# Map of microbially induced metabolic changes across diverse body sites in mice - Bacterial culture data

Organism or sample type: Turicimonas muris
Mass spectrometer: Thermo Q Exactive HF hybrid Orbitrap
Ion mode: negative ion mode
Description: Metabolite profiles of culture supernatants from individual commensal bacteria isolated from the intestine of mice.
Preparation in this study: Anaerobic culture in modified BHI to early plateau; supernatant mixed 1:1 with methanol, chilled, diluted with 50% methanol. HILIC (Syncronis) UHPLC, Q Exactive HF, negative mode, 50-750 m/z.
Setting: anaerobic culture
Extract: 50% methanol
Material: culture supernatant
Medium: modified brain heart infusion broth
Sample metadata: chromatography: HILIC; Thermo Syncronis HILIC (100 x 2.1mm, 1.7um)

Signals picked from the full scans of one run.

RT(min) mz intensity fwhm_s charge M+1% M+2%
6.44 542.244 1.4e4 4 - - -
6.44 398.885 1.2e4 19 - - -
6.45 334.918 7.3e4 23 - - -
6.45 179.879 1.5e4 25 - - -
6.45 92.007 1.1e4 66 - - -
6.46 84.990 8.7e4 11 - - -
6.46 546.837 3.7e4 23 - - -
6.46 399.094 2.0e4 27 - - -
6.46 198.944 1.7e4 16 - - -
6.46 180.927 1.7e4 13 - - -
6.46 602.052 1.6e4 23 - - -
6.46 219.983 1.3e4 24 - - -
6.46 316.842 1.2e4 13 - - -
6.47 614.824 3.2e4 22 - - -
6.47 420.072 3.1e4 26 - - -
6.47 534.065 2.8e4 23 - - -
6.47 112.976 2.7e4 4 - - -
6.47 112.977 2.5e4 3 - - -
6.47 367.905 2.0e4 25 - - -
6.49 410.863 9.5e4 27 - - -
6.49 306.156 2.0e4 4 - - -
6.49 352.161 1.2e4 4 - - -
6.49 130.050 1.1e4 7 - - -
6.49 147.938 1.1e4 12 - - -
6.50 94.980 4.3e4 6 - - -
6.50 123.911 3.6e4 5 - - -
6.50 636.817 2.9e4 15 - - -
6.50 568.829 2.7e4 17 - - -
6.50 427.181 1.5e4 6 - - -
6.50 162.968 1.4e4 5 - - -
6.50 630.798 1.1e4 14 - - -
6.51 112.993 3.1e4 8 - - -
6.51 433.043 2.9e4 6 - - -
6.51 501.030 1.5e4 6 - - -
6.51 556.046 1.5e4 23 - - -
6.51 517.004 1.1e4 4 - - -
6.52 300.191 6.3e4 13 - - -
6.52 365.056 4.5e4 6 - - -
6.52 185.056 1.8e4 5 - - -
6.52 194.891 1.5e4 29 - - -
6.52 319.051 1.5e4 4 - - -
6.53 466.077 6.3e4 25 1 15 -
6.53 112.977 3.5e4 3 - - -
6.53 368.178 2.5e4 11 - - -
6.53 165.902 1.5e4 14 - - -
6.53 313.043 1.3e4 5 - - -
6.54 279.134 4.7e4 4 1 17 -
6.54 347.121 2.2e4 4 - - -
6.54 625.333 1.8e4 13 - - -
6.54 400.086 1.3e4 27 - - -
6.55 113.007 5.8e4 5 - - -
6.55 327.133 2.1e4 6 - - -
6.55 266.937 1.8e4 18 - - -
6.55 504.033 1.2e4 8 - - -
6.56 342.876 5.8e4 32 - - -
6.56 179.055 5.7e4 8 - - -
6.56 494.824 1.3e4 10 - - -
6.57 102.948 1.1e5 14 - - -
6.57 121.913 9.4e4 8 - - -
6.57 478.850 4.9e4 25 - - -
6.57 192.928 4.3e4 9 - - -
6.57 488.059 3.2e4 23 - - -
6.57 355.161 2.6e4 4 - - -
6.57 112.978 2.6e4 3 - - -
6.57 432.855 2.5e4 13 - - -
6.57 485.872 1.5e4 18 1 46 -
6.57 364.868 1.4e4 14 - - -
6.57 550.038 1.3e4 21 - - -
6.57 314.182 1.2e4 4 - - -
6.58 112.993 3.0e4 5 - - -
6.58 268.177 2.9e4 5 - - -
6.58 500.842 2.7e4 18 - - -
6.58 352.085 2.5e4 27 - - -
6.58 112.995 2.5e4 6 - - -
6.58 482.051 2.4e4 14 - - -
6.58 282.905 1.5e4 16 - - -
6.58 234.831 1.1e4 14 - - -
6.58 426.836 1.1e4 14 - - -
6.59 84.990 9.2e4 5 - - -
6.59 281.110 5.0e4 5 1 15 -
6.59 112.975 2.7e4 3 - - -
6.59 249.033 1.4e4 4 - - -
6.59 112.665 1.3e4 3 - - -
6.59 113.307 1.2e4 4 - - -
6.59 180.927 1.1e4 6 - - -
6.60 112.995 2.6e4 4 - - -
6.60 256.093 2.2e4 6 - - -
6.60 190.842 1.2e4 13 - - -
6.61 102.948 9.4e4 3 - - -
6.61 349.098 2.1e4 4 - - -
6.61 112.993 2.0e4 6 - - -
6.62 280.907 9.1e4 18 - - -
6.62 260.915 2.0e4 3 - - -
6.62 98.906 1.6e4 11 - - -
6.63 159.869 9.5e4 10 - - -
6.63 329.110 5.3e4 3 - - -
6.63 397.244 2.8e4 21 - - -
6.63 226.799 2.3e4 14 - - -
6.63 397.097 2.1e4 3 - - -
6.63 315.098 2.1e4 3 - - -
6.63 75.008 1.3e4 8 - - -
6.64 390.879 7.0e4 3 - - -
6.64 226.801 5.6e4 12 - - -
6.64 144.967 5.4e4 2 - - -
6.64 458.866 4.9e4 3 - - -
6.64 324.888 4.4e4 2 - - -
6.64 376.902 4.0e4 2 - - -
6.64 316.873 3.8e4 2 - - -
6.64 248.886 3.7e4 5 - - -
6.64 384.860 3.5e4 2 - - -
6.64 256.901 3.4e4 3 - - -
6.64 186.917 2.9e4 2 - - -
6.64 392.876 2.8e4 2 - - -
6.64 228.797 2.1e4 6 - - -
6.64 406.852 2.0e4 2 - - -
6.64 250.883 1.6e4 4 - - -
6.64 146.964 1.6e4 2 - - -
6.65 182.896 6.6e4 19 - - -
6.65 92.910 5.3e4 2 - - -
6.65 94.907 3.3e4 2 - - -
6.65 178.903 1.3e4 2 - - -
6.66 247.111 9.6e4 4 1 11 -
6.66 125.873 8.3e4 8 - - -
6.66 296.799 4.3e4 14 - - -
6.66 203.798 4.3e4 5 - - -
6.66 183.834 3.8e4 4 - - -
6.66 197.858 3.3e4 4 - - -
6.66 355.161 2.9e4 4 - - -
6.66 265.850 2.9e4 3 - - -
6.66 414.667 2.7e4 8 - - -
6.66 532.581 2.7e4 8 - - -
6.66 195.861 2.6e4 4 - - -
6.66 305.069 2.2e4 2 - - -
6.66 119.946 2.2e4 15 - - -
6.66 297.100 2.0e4 3 - - -
6.66 202.802 1.6e4 4 - - -
6.66 462.732 1.2e4 3 - - -
6.67 136.909 8.3e4 18 - - -
6.67 416.664 5.0e4 9 - - -
6.67 464.640 2.4e4 9 - - -
6.67 652.492 1.3e4 10 - - -
6.68 404.684 7.0e4 8 - - -
6.68 346.726 7.0e4 9 - - -
6.68 382.719 6.9e4 9 - - -
6.68 298.750 6.5e4 8 - - -
6.68 234.847 4.9e4 14 - - -
6.68 456.652 3.7e4 8 - - -
6.68 221.902 3.5e4 11 - - -
6.68 166.836 3.2e4 5 - - -
6.68 391.137 2.6e4 5 - - -
6.68 100.933 1.7e4 6 - - -
6.68 513.649 1.7e4 5 - - -
6.68 199.752 1.6e4 5 - - -
6.68 451.965 1.5e4 10 - - -
6.68 480.614 1.5e4 4 - - -
6.68 170.855 1.5e4 8 - - -
6.68 455.690 1.5e4 3 - - -
6.68 608.510 1.3e4 7 - - -
6.68 432.638 1.2e4 5 - - -
6.68 160.858 1.2e4 4 - - -
6.68 492.719 1.1e4 4 - - -
6.69 112.896 1.1e5 9 - - -
6.69 300.747 1.1e5 8 - - -
6.69 460.646 9.5e4 9 - - -
6.69 442.675 9.2e4 8 - - -
6.69 458.649 8.8e4 9 - - -
6.69 214.835 8.8e4 8 - - -
6.69 444.672 8.3e4 9 - - -
6.69 388.710 7.5e4 9 - - -
6.69 302.744 7.3e4 7 - - -
6.69 462.643 6.5e4 9 - - -
6.69 358.706 6.4e4 9 - - -
6.69 516.607 6.3e4 8 - - -
6.69 360.703 6.2e4 8 - - -
6.69 170.854 6.1e4 7 - - -
6.69 398.693 5.9e4 8 - - -
6.69 476.619 5.7e4 7 - - -
6.69 418.661 5.4e4 8 - - -
6.69 474.622 4.9e4 8 - - -
6.69 156.877 4.8e4 8 - - -
6.69 356.709 4.5e4 7 - - -
6.69 274.791 4.4e4 8 - - -
6.69 435.991 4.1e4 10 - - -
6.69 440.678 4.0e4 8 - - -
6.69 574.565 3.8e4 9 - - -
6.69 534.578 3.8e4 8 - - -
6.69 536.575 3.6e4 7 - - -
6.69 592.536 3.6e4 7 - - -
6.69 362.700 3.1e4 7 - - -
6.69 240.792 2.9e4 5 - - -
6.69 184.831 2.7e4 6 - - -
6.69 182.834 2.6e4 4 - - -
6.69 636.518 2.5e4 8 - - -
6.69 290.765 2.4e4 4 - - -
6.69 211.873 2.3e4 5 - - -
6.69 220.797 2.3e4 9 - - -
6.69 596.531 2.1e4 7 - - -
6.69 492.593 2.0e4 8 - - -
6.69 177.859 1.9e4 5 - - -
6.69 437.719 1.8e4 3 - - -
